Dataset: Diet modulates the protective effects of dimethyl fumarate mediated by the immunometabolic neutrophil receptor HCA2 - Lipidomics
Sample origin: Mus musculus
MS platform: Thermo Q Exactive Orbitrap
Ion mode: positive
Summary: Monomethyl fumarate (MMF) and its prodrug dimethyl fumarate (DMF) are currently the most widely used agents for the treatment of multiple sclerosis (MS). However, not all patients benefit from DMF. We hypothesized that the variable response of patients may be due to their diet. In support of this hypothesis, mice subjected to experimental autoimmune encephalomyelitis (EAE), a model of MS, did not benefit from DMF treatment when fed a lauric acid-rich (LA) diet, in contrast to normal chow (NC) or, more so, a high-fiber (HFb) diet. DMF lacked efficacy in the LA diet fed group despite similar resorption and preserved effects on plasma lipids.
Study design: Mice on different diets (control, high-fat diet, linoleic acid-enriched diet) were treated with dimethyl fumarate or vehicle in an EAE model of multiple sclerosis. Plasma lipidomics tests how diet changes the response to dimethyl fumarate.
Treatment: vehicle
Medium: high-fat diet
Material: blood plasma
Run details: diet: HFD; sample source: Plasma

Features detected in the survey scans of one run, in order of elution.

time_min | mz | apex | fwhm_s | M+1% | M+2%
3.23 | 1120.2016 | 2.1e6 | 15 | 89 | -
3.23 | 746.4778 | 1.7e6 | 46 | - | -
3.23 | 821.5257 | 1.6e6 | 21 | - | -
3.23 | 709.7940 | 1.4e6 | 15 | 105 | -
3.27 | 1057.7853 | 5.2e6 | 12 | - | -
3.27 | 511.3859 | 5.2e6 | 12 | - | -
3.27 | 1093.7134 | 4.8e6 | 12 | - | -
3.27 | 738.1359 | 2.6e6 | 37 | - | -
3.27 | 1141.7097 | 2.2e6 | 27 | 117 | -
3.27 | 776.4892 | 2.1e6 | 15 | 78 | -
3.27 | 1097.6850 | 1.8e6 | 18 | 125 | -
3.27 | 791.8399 | 1.8e6 | 17 | - | -
3.27 | 1011.6481 | 1.6e6 | 15 | - | -
3.27 | 806.8514 | 1.4e6 | 15 | 155 | -
3.27 | 790.8281 | 1.4e6 | 41 | - | -
3.27 | 695.4547 | 1.4e6 | 15 | - | -
3.27 | 724.8052 | 1.3e6 | 12 | - | -
3.27 | 731.7976 | 8.8e5 | 17 | - | -
3.32 | 551.3781 | 6.2e6 | 17 | 39 | -
3.32 | 1069.1855 | 5.0e6 | 17 | 68 | -
3.32 | 1091.1974 | 4.3e6 | 14 | 96 | -
3.32 | 522.3856 | 3.4e6 | 12 | - | -
3.32 | 777.1678 | 3.3e6 | 17 | 91 | -
3.32 | 915.0521 | 2.9e6 | 11 | 68 | -
3.32 | 1112.7084 | 2.6e6 | 12 | 43 | -
3.32 | 945.6078 | 2.6e6 | 35 | 38 | -
3.32 | 1054.1651 | 1.7e6 | 17 | - | -
3.32 | 967.6223 | 1.6e6 | 20 | 113 | -
3.32 | 492.3050 | 1.3e6 | 14 | - | -
3.32 | 1092.6995 | 1.2e6 | 14 | - | -
3.32 | 989.6360 | 1.1e6 | 17 | - | -
3.32 | 928.0478 | 9.7e5 | 14 | - | -
3.37 | 718.4668 | 1.3e7 | 17 | 116 | -
3.37 | 485.2611 | 1.1e7 | 14 | 24 | -
3.37 | 733.1421 | 9.9e6 | 17 | 115 | -
3.37 | 1024.6571 | 9.2e6 | 20 | 94 | -
3.37 | 747.8172 | 6.8e6 | 17 | 121 | -
3.37 | 487.3497 | 6.6e6 | 11 | - | -
3.37 | 480.3059 | 5.7e6 | 14 | 31 | -
3.37 | 1046.6671 | 4.5e6 | 20 | 128 | -
3.37 | 901.5843 | 4.4e6 | 17 | 81 | -
3.37 | 560.3079 | 4.2e6 | 14 | 29 | -
3.37 | 762.4930 | 4.1e6 | 20 | 133 | -
3.37 | 666.1027 | 3.0e6 | 17 | - | -
3.37 | 923.5972 | 2.8e6 | 17 | 104 | -
3.37 | 1053.6719 | 2.7e6 | 11 | 37 | -
3.37 | 906.0355 | 1.2e6 | 14 | 122 | -
3.37 | 713.1254 | 8.1e5 | 17 | - | -
3.42 | 1002.6444 | 1.2e7 | 20 | 97 | -
3.42 | 540.3628 | 1.2e7 | 14 | 31 | -
3.42 | 879.5714 | 5.9e6 | 14 | 79 | -
3.42 | 870.5229 | 5.5e6 | 11 | 96 | -
3.42 | 839.9960 | 4.6e6 | 17 | 78 | -
3.42 | 892.5364 | 4.2e6 | 14 | 81 | -
3.42 | 928.0915 | 3.8e6 | 17 | 46 | -
3.42 | 309.2768 | 2.9e6 | 37 | - | -
3.42 | 636.4183 | 2.9e6 | 14 | 102 | -
3.42 | 862.0089 | 2.9e6 | 17 | 99 | -
3.42 | 884.0220 | 2.7e6 | 17 | 86 | -
3.42 | 621.7424 | 2.6e6 | 17 | 92 | -
3.42 | 607.0670 | 2.5e6 | 14 | 74 | -
3.42 | 651.0933 | 2.4e6 | 17 | 136 | -
3.42 | 972.1184 | 1.6e6 | 17 | - | -
3.42 | 592.3919 | 1.6e6 | 11 | 132 | -
3.42 | 912.5331 | 1.1e6 | 17 | - | -
3.42 | 696.5213 | 7.1e5 | 17 | - | -
3.46 | 570.3500 | 7.6e6 | 14 | - | -
3.46 | 804.4839 | 6.9e6 | 17 | 71 | -
3.46 | 826.4968 | 6.6e6 | 17 | 94 | -
3.46 | 848.5103 | 6.3e6 | 20 | 103 | -
3.46 | 795.9704 | 5.7e6 | 14 | 81 | -
3.46 | 835.5459 | 5.6e6 | 17 | 95 | -
3.46 | 857.5582 | 5.5e6 | 17 | 103 | -
3.46 | 817.9829 | 5.4e6 | 17 | 76 | -
3.46 | 773.9570 | 5.2e6 | 14 | 62 | -
3.46 | 782.4707 | 3.8e6 | 14 | 101 | -
3.46 | 906.0789 | 3.5e6 | 19 | 107 | -
3.46 | 950.1048 | 2.4e6 | 11 | 85 | -
3.46 | 765.4433 | 1.4e6 | 11 | 54 | -
3.46 | 787.4573 | 1.4e6 | 14 | 73 | -
3.46 | 1370.8025 | 1.2e6 | 17 | 59 | -
3.46 | 511.2764 | 1.2e6 | 11 | - | -
3.46 | 639.4155 | 9.5e5 | 17 | - | -
3.46 | 374.3007 | 9.1e5 | 17 | - | -
3.46 | 890.5641 | 9.0e5 | 22 | 106 | -
3.46 | 542.3189 | 8.8e5 | 28 | - | -
3.46 | 1767.1226 | 8.3e5 | 17 | 97 | -
3.46 | 935.0913 | 8.1e5 | 14 | - | -
3.46 | 868.5078 | 8.0e5 | 17 | - | -
3.46 | 1812.1540 | 7.6e5 | 14 | - | -
3.46 | 809.4709 | 7.1e5 | 11 | - | -
3.46 | 629.4057 | 5.1e5 | 14 | - | -
3.50 | 480.3422 | 6.5e6 | 14 | 31 | -
3.50 | 862.0529 | 5.4e6 | 20 | 109 | -
3.50 | 813.5323 | 5.2e6 | 17 | 85 | -
3.50 | 884.0660 | 4.8e6 | 19 | 60 | -
3.50 | 791.5202 | 4.3e6 | 17 | 74 | -
3.50 | 751.9442 | 2.7e6 | 19 | 81 | -
3.50 | 760.4578 | 2.0e6 | 17 | 101 | -
3.50 | 625.0741 | 1.7e6 | 11 | - | -
3.50 | 729.9315 | 1.5e6 | 14 | 77 | -
3.50 | 1326.7776 | 1.4e6 | 20 | 57 | -
3.50 | 595.3884 | 1.4e6 | 14 | 87 | -
3.50 | 610.0643 | 1.3e6 | 19 | 96 | -
3.50 | 502.3243 | 1.2e6 | 14 | - | -
3.50 | 784.5736 | 1.1e6 | 26 | - | -
3.50 | 1723.0992 | 1.1e6 | 14 | 84 | -
3.50 | 846.5370 | 1.1e6 | 17 | - | -
3.50 | 917.5684 | 1.0e6 | 11 | - | -
3.50 | 873.0403 | 9.1e5 | 14 | 117 | -
3.50 | 828.5987 | 8.4e5 | 14 | - | -
3.50 | 824.4808 | 7.6e5 | 17 | - | -
3.50 | 872.6250 | 7.4e5 | 14 | - | -
3.56 | 586.3889 | 1.1e7 | 17 | 100 | -
3.56 | 840.0405 | 8.3e6 | 17 | 49 | -
3.56 | 598.3837 | 2.6e6 | 11 | - | -
3.56 | 769.5066 | 2.5e6 | 20 | 85 | -
3.56 | 1282.7510 | 1.5e6 | 22 | 65 | 38
3.56 | 747.4944 | 1.4e6 | 14 | 76 | -
3.56 | 841.5426 | 1.2e6 | 28 | - | -
3.56 | 738.4446 | 1.1e6 | 11 | - | -
3.56 | 787.5004 | 1.1e6 | 14 | 55 | -
3.56 | 851.5308 | 1.0e6 | 12 | - | -
3.56 | 740.5470 | 8.7e5 | 20 | - | -
3.56 | 868.5507 | 8.5e5 | 12 | 117 | -
3.56 | 1635.0504 | 8.5e5 | 12 | 93 | -
3.56 | 1679.0744 | 8.5e5 | 14 | 92 | -
3.56 | 1177.6739 | 7.3e5 | 17 | - | -
3.56 | 310.2802 | 7.0e5 | 25 | - | -
3.56 | 1221.6982 | 6.4e5 | 17 | - | -
3.56 | 809.5140 | 6.4e5 | 14 | - | -
3.56 | 1265.7255 | 5.5e5 | 14 | - | -
3.60 | 818.0271 | 6.8e6 | 20 | 94 | -
3.60 | 571.7136 | 5.0e6 | 20 | 97 | -
3.60 | 1238.7251 | 2.2e6 | 22 | 65 | 27
3.60 | 445.2666 | 1.4e6 | 15 | - | -
3.60 | 580.7128 | 9.1e5 | 17 | - | -
3.60 | 807.0028 | 7.9e5 | 15 | - | -
3.60 | 1591.0207 | 7.8e5 | 12 | - | -
3.60 | 824.5236 | 6.3e5 | 11 | - | -
3.60 | 847.0391 | 5.4e5 | 17 | - | -
3.60 | 725.5137 | 4.8e5 | 15 | - | -
3.60 | 1097.5260 | 4.1e5 | 11 | - | -
3.65 | 532.3348 | 1.2e7 | 15 | 26 | -
3.65 | 796.0145 | 6.5e6 | 20 | 96 | -
3.65 | 774.0016 | 4.9e6 | 17 | 88 | -
3.65 | 473.2615 | 3.9e6 | 15 | 22 | -
3.65 | 751.9889 | 3.3e6 | 17 | 88 | -
3.65 | 1194.7004 | 2.1e6 | 20 | 70 | 28
3.65 | 557.0381 | 1.9e6 | 17 | 86 | -
3.65 | 492.3421 | 1.8e6 | 11 | - | -
3.65 | 1125.5192 | 1.4e6 | 11 | - | -
3.65 | 548.3093 | 1.1e6 | 11 | - | -
3.65 | 1502.9685 | 8.4e5 | 11 | - | -
3.65 | 1133.6496 | 7.8e5 | 20 | - | -
3.65 | 1370.8907 | 7.4e5 | 20 | - | -
3.65 | 765.4892 | 7.3e5 | 20 | - | -
3.65 | 1546.9929 | 7.1e5 | 15 | 88 | -
3.65 | 743.4747 | 6.8e5 | 11 | - | -
3.65 | 829.0150 | 6.1e5 | 11 | 116 | -
3.65 | 1458.9437 | 6.1e5 | 11 | - | -
3.65 | 1414.9161 | 5.7e5 | 11 | 68 | -
3.70 | 738.4891 | 1.2e7 | 14 | 85 | -
3.70 | 716.4765 | 6.3e6 | 14 | 87 | -
3.70 | 530.3559 | 4.4e6 | 14 | 28 | -
3.70 | 1150.6737 | 2.2e6 | 14 | 52 | -
3.70 | 1106.6483 | 1.6e6 | 17 | - | -
3.70 | 729.9756 | 1.3e6 | 17 | 112 | -
3.70 | 1062.6230 | 1.0e6 | 17 | 63 | -
3.70 | 1018.5964 | 6.1e5 | 11 | - | -
3.70 | 684.1613 | 5.4e5 | 11 | - | -
3.70 | 1089.6227 | 5.2e5 | 17 | - | -
3.70 | 1282.8384 | 3.8e5 | 11 | - | -
3.70 | 1231.3414 | 3.6e5 | 11 | - | -
3.70 | 1238.8106 | 3.6e5 | 17 | - | -
3.74 | 536.3691 | 5.2e6 | 12 | 35 | -
3.74 | 694.4634 | 3.4e6 | 14 | 78 | -
3.74 | 676.2319 | 2.7e6 | 20 | 50 | -
3.74 | 672.4507 | 1.9e6 | 12 | 72 | -
3.74 | 614.1791 | 1.3e6 | 20 | 49 | -
3.74 | 471.2829 | 1.3e6 | 12 | - | -
3.74 | 558.3509 | 1.1e6 | 12 | - | -
3.74 | 914.9142 | 6.1e5 | 17 | - | -
3.74 | 885.2279 | 5.6e5 | 14 | - | -
3.74 | 657.2007 | 5.1e5 | 17 | - | -
3.74 | 632.1686 | 4.9e5 | 17 | - | -
3.74 | 915.2475 | 4.4e5 | 17 | - | -
3.79 | 554.1740 | 5.2e6 | 11 | 47 | -
3.79 | 371.0999 | 4.9e6 | 11 | - | -
3.79 | 355.0685 | 2.3e6 | 11 | - | -
3.79 | 574.3853 | 1.4e6 | 17 | - | -
3.79 | 870.8885 | 6.4e5 | 17 | 107 | -
3.79 | 899.9045 | 6.3e5 | 12 | 114 | -
3.79 | 885.8977 | 5.3e5 | 14 | - | -
3.79 | 855.8781 | 5.0e5 | 11 | 203 | -
3.79 | 841.8722 | 4.9e5 | 11 | - | -
3.84 | 1139.5385 | 6.9e6 | 20 | 64 | 29
3.84 | 428.3724 | 3.9e6 | 11 | - | -
3.84 | 650.4378 | 3.8e6 | 14 | 35 | -
3.84 | 1161.5203 | 2.5e6 | 15 | - | -
